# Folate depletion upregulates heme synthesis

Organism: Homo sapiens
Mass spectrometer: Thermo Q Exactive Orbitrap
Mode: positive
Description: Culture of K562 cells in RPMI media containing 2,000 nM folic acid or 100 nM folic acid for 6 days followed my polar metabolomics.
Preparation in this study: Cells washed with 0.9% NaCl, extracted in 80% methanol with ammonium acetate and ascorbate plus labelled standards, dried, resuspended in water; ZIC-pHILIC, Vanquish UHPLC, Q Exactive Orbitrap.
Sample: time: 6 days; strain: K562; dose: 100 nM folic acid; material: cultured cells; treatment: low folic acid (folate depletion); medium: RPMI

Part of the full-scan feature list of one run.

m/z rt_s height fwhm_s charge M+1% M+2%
209.017 648 1.6e5 9 - - -
398.994 648 1.6e5 9 - - -
291.011 648 1.6e5 15 - - -
618.450 648 1.5e5 17 - - -
389.132 648 1.4e5 11 - - -
169.025 648 1.3e5 19 - - -
823.764 648 1.3e5 15 - - -
261.072 648 1.2e5 41 - - -
313.029 648 1.2e5 11 - - -
317.048 648 1.1e5 9 - - -
194.066 648 1.0e5 26 - - -
305.098 648 9.3e4 26 - - -
276.071 650 5.9e5 43 1 13 -
219.027 650 4.6e5 13 - - -
391.102 650 3.3e5 9 - - -
345.045 650 3.1e5 22 - - -
187.035 650 2.9e5 20 - - -
360.140 650 2.8e5 15 - - -
289.114 650 2.7e5 37 - - -
390.145 650 1.8e5 13 - - -
266.087 650 1.6e5 37 - - -
281.030 650 1.5e5 11 - - -
255.061 650 1.4e5 15 - - -
261.121 650 1.4e5 15 - - -
664.743 650 1.3e5 19 - - -
184.065 650 1.3e5 9 - - -
261.037 650 1.2e5 13 - - -
109.076 650 1.1e5 20 - - -
268.045 650 1.0e5 22 - - -
447.068 652 1.3e6 11 1 14 -
100.112 652 1.3e6 37 - - -
102.055 652 1.2e6 9 - - -
324.059 652 1.1e6 11 - - -
133.061 652 1.1e6 9 - - -
310.113 652 1.1e6 9 - - -
162.076 652 1.0e6 9 - - -
198.098 652 8.8e5 15 - - -
134.045 652 8.8e5 9 - - -
617.949 652 5.5e5 28 - - -
618.199 652 4.9e5 24 - - -
244.067 652 4.8e5 13 - - -
706.083 652 4.6e5 22 - - -
705.941 652 4.5e5 17 - - -
617.823 652 4.1e5 24 - - -
179.049 652 3.6e5 22 - - -
106.050 652 3.4e5 9 - - -
220.082 652 3.3e5 13 - - -
86.060 652 2.7e5 24 - - -
180.087 652 2.7e5 13 - - -
112.051 652 2.5e5 13 - - -
88.039 652 2.4e5 22 - - -
725.927 652 2.3e5 11 - - -
268.103 652 2.2e5 28 - - -
380.112 652 2.1e5 9 - - -
219.018 652 1.8e5 15 - - -
185.092 652 1.8e5 52 - - -
171.077 652 1.7e5 17 - - -
386.146 652 1.6e5 11 - - -
172.116 652 1.5e5 37 - - -
243.074 652 1.5e5 13 - - -
302.071 652 1.5e5 15 - - -
399.145 652 1.4e5 9 - - -
183.113 652 1.4e5 26 - - -
233.059 652 1.3e5 19 - - -
203.066 652 1.3e5 11 - - -
227.067 652 1.2e5 28 - - -
83.086 652 1.2e5 35 - - -
316.995 652 1.2e5 9 - - -
262.140 652 1.2e5 9 - - -
114.055 652 9.3e4 9 - - -
294.082 652 9.3e4 13 - - -
710.035 654 1.3e6 11 1 38 22
330.093 654 7.2e5 13 - - -
627.950 654 4.8e5 15 1 33 -
706.226 654 4.0e5 24 - - -
260.044 654 3.3e5 15 - - -
274.056 654 2.3e5 26 - - -
247.048 654 2.3e5 22 - - -
230.043 654 2.1e5 15 - - -
319.077 654 1.6e5 19 - - -
298.054 654 1.6e5 9 - - -
286.080 654 1.4e5 19 - - -
231.061 654 1.4e5 24 - - -
620.074 654 1.4e5 11 - - -
346.125 654 9.2e4 15 - - -
348.070 656 6.6e5 19 - - -
205.082 656 3.3e5 13 - - -
333.094 656 2.7e5 15 - - -
423.118 656 2.6e5 13 - - -
551.954 656 2.4e5 19 - - -
410.123 656 1.9e5 11 - - -
337.088 656 1.6e5 26 - - -
271.056 656 1.4e5 17 - - -
306.075 656 1.2e5 30 - - -
408.107 656 1.0e5 9 - - -
117.066 656 1.0e5 11 - - -
571.000 659 1.2e6 15 1 25 14
269.053 659 4.0e5 13 - - -
428.037 659 3.9e5 22 - - -
359.085 659 3.5e5 11 - - -
